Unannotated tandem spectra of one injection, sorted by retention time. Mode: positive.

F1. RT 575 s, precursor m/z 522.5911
522.5966 100
270.3114 27
298.3510 13
519.3903 10
271.3220 9
472.4691 9
270.2608 9
270.1364 9
299.3536 9
484.4630 9
296.3366 8
489.2983 8
503.0728 8
107.9650 8
385.1844 8
520.4054 8
320.8651 8
429.8133 8

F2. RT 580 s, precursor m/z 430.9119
226.9509 100
362.9273 17
228.9558 13
393.3174 12
320.8671 12
227.9614 10
158.9379 10
429.3603 9
312.3043 9
429.2365 9
371.3162 8
429.3190 8
158.9672 8
311.2851 8
365.0074 7
429.2819 6

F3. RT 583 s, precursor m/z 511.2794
142.9396 100
508.5774 59
509.5627 55
366.2672 53
509.3701 52
310.9989 48
238.9190 47
242.9258 43
365.1368 40
226.9576 39
288.9223 35
318.0107 35
160.9517 32
413.3136 31
379.9299 30
143.9429 28
494.4906 28
306.8973 26

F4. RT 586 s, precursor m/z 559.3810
559.3865 100
556.8672 46
417.4630 21
407.1495 17
556.9023 17
158.9629 15
425.8864 15
489.0305 14
411.3491 14
324.9693 14
353.8048 14
556.4297 13
487.2012 13
491.1675 13
557.6793 13
226.9634 12
371.2892 12
407.7200 12

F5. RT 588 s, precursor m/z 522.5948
522.5953 100
298.3423 12
270.3178 12
299.3558 9
271.3112 7
506.1049 7
297.3418 6
137.0010 6
223.1553 6
496.1426 6
243.9287 5
390.9172 5
113.9843 5
296.3307 5
455.4254 4
508.7861 4
252.8716 4
320.8706 4

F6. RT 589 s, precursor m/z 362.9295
226.9524 100
90.9787 28
360.3252 23
227.9577 20
158.9637 18
350.0189 13
166.1054 13
361.1382 12
188.2123 11
294.9379 11
305.1180 11
161.9075 11
186.7843 10
230.0745 10
361.3131 10
250.1508 10
348.2933 10
214.9237 9

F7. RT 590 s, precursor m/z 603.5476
197.1216 100
600.2769 96
146.8300 93
226.9487 91
227.9483 89
263.1304 89
601.3823 89
354.4120 81
600.9890 81
581.9327 79
265.7812 72
355.4282 70
581.6975 70
397.0568 68
600.6621 65
128.9507 63
499.9008 63
531.4034 61

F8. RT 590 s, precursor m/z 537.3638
537.3702 100
535.4034 65
535.3729 45
534.4359 30
534.8685 25
494.5396 21
514.6848 21
175.0233 19
367.2928 19
87.8845 17
272.2743 17
524.2928 17
268.9576 16
279.1782 16
441.1198 16
534.5923 15
400.8733 15
276.9247 14

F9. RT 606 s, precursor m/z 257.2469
257.2481 100
102.0128 54
97.1020 52
103.0689 51
126.9423 49
213.1095 42
118.0941 39
116.0633 36
239.1341 34
215.2008 33
237.2205 33
80.9908 30
153.1253 30
187.1815 17

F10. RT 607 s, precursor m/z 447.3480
149.0354 100
447.3434 97
149.0310 88
163.0592 85
411.2440 83
445.3301 75
133.0830 73
381.3080 67
384.2986 67
162.0137 65
289.2536 65
141.1577 63
341.2382 63
434.9041 63
289.1690 58
337.3009 58
430.3669 53
444.7675 53

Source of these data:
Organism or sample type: Homo sapiens
Mass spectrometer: maXis
Preparation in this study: Moist swabs (50% ethanol), extracted in ethanol-water (1:1); reverse-phase C18 LC, ESI positive, Bruker maXis Impact MS/MS.
Run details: extract: ethanol-water (1:1); clinical group: healthy; method: electrospray ionization (positive), C18 reverse phase, maXis Impact; material: skin swab
Data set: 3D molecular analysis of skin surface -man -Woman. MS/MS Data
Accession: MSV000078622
